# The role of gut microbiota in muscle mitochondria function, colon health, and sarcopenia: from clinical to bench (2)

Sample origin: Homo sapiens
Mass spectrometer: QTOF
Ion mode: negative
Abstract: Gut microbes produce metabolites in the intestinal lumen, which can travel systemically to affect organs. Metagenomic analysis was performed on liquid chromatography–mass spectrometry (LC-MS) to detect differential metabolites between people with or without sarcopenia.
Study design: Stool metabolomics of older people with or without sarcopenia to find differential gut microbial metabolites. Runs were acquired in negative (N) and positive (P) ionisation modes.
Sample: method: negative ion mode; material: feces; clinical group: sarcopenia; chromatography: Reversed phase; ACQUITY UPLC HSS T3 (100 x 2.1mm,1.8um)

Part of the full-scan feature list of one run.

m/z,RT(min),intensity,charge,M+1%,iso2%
295.154,4.66,4.7e2,-,-,-
484.127,4.66,4.0e2,-,-,-
203.832,4.66,3.2e2,-,-,-
241.108,4.67,9.1e2,-,-,-
144.045,4.67,3.6e2,-,-,-
344.215,4.67,3.5e2,-,-,-
259.146,4.67,3.5e2,-,-,-
375.200,4.67,3.3e2,-,-,-
130.066,4.68,9.4e2,-,-,-
251.128,4.68,5.8e2,-,-,-
327.087,4.68,5.2e2,-,-,-
431.144,4.68,5.0e2,-,-,-
195.933,4.68,4.1e2,-,-,-
357.191,4.68,3.8e2,-,-,-
722.374,4.68,3.7e2,-,-,-
174.056,4.68,3.3e2,-,-,-
101.061,4.68,3.3e2,-,-,-
198.907,4.68,3.1e2,-,-,-
211.025,4.69,6.7e2,-,-,-
563.154,4.69,5.9e2,-,-,-
452.118,4.69,5.9e2,-,-,-
271.155,4.69,4.1e2,-,-,-
392.134,4.70,1.0e3,-,-,-
297.097,4.70,8.3e2,-,-,-
267.073,4.70,7.7e2,-,-,-
329.138,4.70,8.5e2,-,-,-
189.956,4.70,4.1e2,-,-,-
249.977,4.70,3.2e2,-,-,-
375.102,4.71,8.2e2,-,-,-
387.109,4.71,3.2e2,-,-,-
406.207,4.72,7.0e2,-,-,-
383.180,4.72,4.5e2,-,-,-
494.287,4.72,3.4e2,-,-,-
615.313,4.73,6.7e2,-,-,-
367.988,4.73,6.3e2,-,-,-
369.985,4.73,4.9e2,-,-,-
609.327,4.73,4.9e2,-,-,-
287.149,4.73,4.3e2,-,-,-
627.338,4.73,3.9e2,-,-,-
239.128,4.73,3.7e2,-,-,-
257.129,4.74,1.3e3,-,-,-
549.343,4.74,1.0e3,1,45,-
678.309,4.74,9.7e2,1,40,-
225.113,4.74,7.3e2,-,-,-
694.277,4.74,6.2e2,-,-,-
333.144,4.74,4.4e2,-,-,-
736.238,4.74,3.0e2,-,-,-
380.146,4.75,1.1e3,-,-,-
713.280,4.75,6.4e2,1,44,-
654.311,4.75,5.7e2,-,-,-
651.291,4.75,5.6e2,-,-,-
323.962,4.75,3.8e2,-,-,-
955.967,4.75,3.2e2,-,-,-
378.119,4.75,5.0e2,-,-,-
484.207,4.76,8.9e2,-,-,-
315.124,4.76,8.1e2,-,-,-
289.111,4.76,6.2e2,-,-,-
453.295,4.76,6.0e2,-,-,-
213.113,4.76,3.5e2,-,-,-
659.328,4.76,3.5e2,-,-,-
686.338,4.77,1.2e3,1,41,-
408.222,4.77,4.6e2,-,-,-
721.310,4.77,4.1e2,-,-,-
327.217,4.77,4.0e2,-,-,-
981.015,4.77,3.7e2,-,-,-
621.324,4.77,3.3e2,-,-,-
565.213,4.79,5.0e2,-,-,-
475.232,4.79,4.5e2,-,-,-
538.227,4.80,6.9e2,-,-,-
480.007,4.80,5.3e2,-,-,-
291.171,4.80,9.8e2,-,-,-
384.174,4.80,6.8e2,-,-,-
341.148,4.80,6.4e2,-,-,-
433.158,4.80,6.1e2,-,-,-
482.004,4.80,5.9e2,-,-,-
404.143,4.80,5.6e2,-,-,-
150.092,4.80,4.7e2,-,-,-
546.197,4.81,1.1e3,-,-,-
483.201,4.81,7.5e2,-,-,-
500.238,4.83,1.4e3,1,39,-
565.321,4.83,5.4e2,-,-,-
367.095,4.83,4.6e2,-,-,-
491.959,4.83,4.1e2,-,-,-
267.072,4.84,1.2e3,-,-,-
317.196,4.84,9.8e2,-,-,-
181.051,4.84,8.8e2,-,-,-
468.212,4.84,5.4e2,-,-,-
502.218,4.84,5.3e2,-,-,-
563.234,4.84,4.8e2,-,-,-
493.956,4.84,2.5e2,-,-,-
113.097,4.84,5.7e2,-,-,-
514.892,4.84,3.7e2,-,-,-
452.119,4.84,3.4e2,-,-,-
213.113,4.84,2.8e2,-,-,-
349.084,4.85,9.8e2,-,-,-
470.228,4.85,7.0e2,-,-,-
432.240,4.85,6.5e2,-,-,-
327.087,4.85,5.9e2,-,-,-
357.190,4.85,3.2e2,-,-,-
115.077,4.86,4.6e2,-,-,-
122.894,4.86,3.6e2,-,-,-
103.920,4.86,3.3e2,-,-,-
119.037,4.86,2.6e2,-,-,-
298.165,4.87,6.2e2,-,-,-
222.830,4.87,3.4e2,-,-,-
387.108,4.88,5.5e2,-,-,-
217.850,4.88,3.5e2,-,-,-
215.129,4.88,3.1e2,-,-,-
475.944,4.88,2.6e2,-,-,-
363.942,4.88,2.4e2,-,-,-
357.156,4.89,6.0e2,-,-,-
571.250,4.89,4.3e2,-,-,-
583.180,4.89,3.7e2,-,-,-
224.826,4.89,3.1e2,-,-,-
403.181,4.89,6.4e2,-,-,-
365.206,4.89,6.3e2,-,-,-
413.163,4.89,4.9e2,-,-,-
355.175,4.89,4.6e2,-,-,-
220.846,4.89,3.5e2,-,-,-
459.168,4.89,3.5e2,-,-,-
290.195,4.90,5.3e2,-,-,-
201.025,4.90,4.3e2,-,-,-
983.990,4.92,3.5e2,-,-,-
301.144,4.93,6.6e2,-,-,-
297.133,4.93,4.5e2,-,-,-
486.223,4.93,3.8e2,-,-,-
430.224,4.93,2.8e2,-,-,-
364.139,4.94,5.4e2,-,-,-
609.328,4.94,2.7e2,-,-,-
138.020,4.94,1.0e3,-,-,-
271.155,4.94,4.2e2,-,-,-
247.155,4.94,3.8e2,-,-,-
125.874,4.94,3.5e2,-,-,-
393.892,4.94,3.3e2,-,-,-
407.279,4.95,6.0e2,-,-,-
373.185,4.95,3.4e2,-,-,-
391.178,4.96,5.8e2,-,-,-
526.048,4.96,5.8e2,-,-,-
528.044,4.96,5.6e2,-,-,-
686.338,4.96,4.9e2,1,59,-
514.891,4.97,3.0e2,-,-,-
528.247,4.98,9.6e2,-,-,-
158.847,4.99,3.6e2,-,-,-
491.284,4.99,9.4e2,-,-,-
343.084,4.99,6.1e2,-,-,-
323.114,4.99,5.5e2,-,-,-
449.882,4.99,3.4e2,-,-,-
511.209,5.00,1.0e3,-,-,-
447.887,5.00,5.3e2,-,-,-
581.939,5.00,5.0e2,-,-,-
579.939,5.01,7.5e2,-,-,-
241.014,5.01,6.1e2,-,-,-
267.073,5.01,4.4e2,-,-,-
385.880,5.01,4.4e2,-,-,-
363.943,5.01,2.7e2,-,-,-
359.207,5.02,3.8e2,-,-,-
414.895,5.02,3.7e2,-,-,-
705.369,5.02,3.2e2,-,-,-
412.139,5.03,7.1e2,-,-,-
215.129,5.03,3.0e2,-,-,-
164.836,5.04,1.4e3,-,-,-
257.138,5.04,5.6e2,-,-,-
183.102,5.04,4.8e2,-,-,-
589.301,5.04,4.6e2,-,-,-
673.342,5.04,4.8e2,-,-,-
1036.994,5.05,3.0e2,-,-,-
421.127,5.05,3.0e2,-,-,-
278.063,5.07,1.1e3,-,-,-
257.082,5.07,5.6e2,-,-,-
361.128,5.07,5.3e2,-,-,-
267.011,5.07,4.1e2,-,-,-
229.064,5.07,3.9e2,-,-,-
149.097,5.08,1.3e3,-,-,-
319.948,5.08,9.7e2,-,-,-
294.029,5.08,9.4e2,-,-,-
357.922,5.08,8.8e2,-,-,-
251.045,5.08,7.4e2,-,-,-
291.055,5.08,6.9e2,-,-,-
313.035,5.08,6.4e2,-,-,-
371.169,5.08,5.4e2,-,-,-
383.152,5.08,5.2e2,-,-,-
409.163,5.08,4.5e2,-,-,-
113.988,5.08,3.4e2,-,-,-
367.212,5.08,3.0e2,-,-,-
106.043,5.09,4.8e2,-,-,-
357.190,5.09,4.1e2,-,-,-
273.170,5.09,6.6e2,-,-,-
487.235,5.09,4.6e2,-,-,-
628.316,5.09,3.4e2,-,-,-
432.240,5.10,4.0e2,-,-,-
327.217,5.10,3.2e2,-,-,-
363.143,5.10,3.2e2,-,-,-
279.066,5.11,5.5e2,-,-,-
475.232,5.12,5.6e2,-,-,-
358.093,5.12,4.8e2,-,-,-
349.084,5.13,6.1e2,-,-,-
475.946,5.13,2.7e2,-,-,-
463.207,5.14,8.7e2,-,-,-
427.269,5.14,4.6e2,-,-,-
304.077,5.14,7.5e2,-,-,-
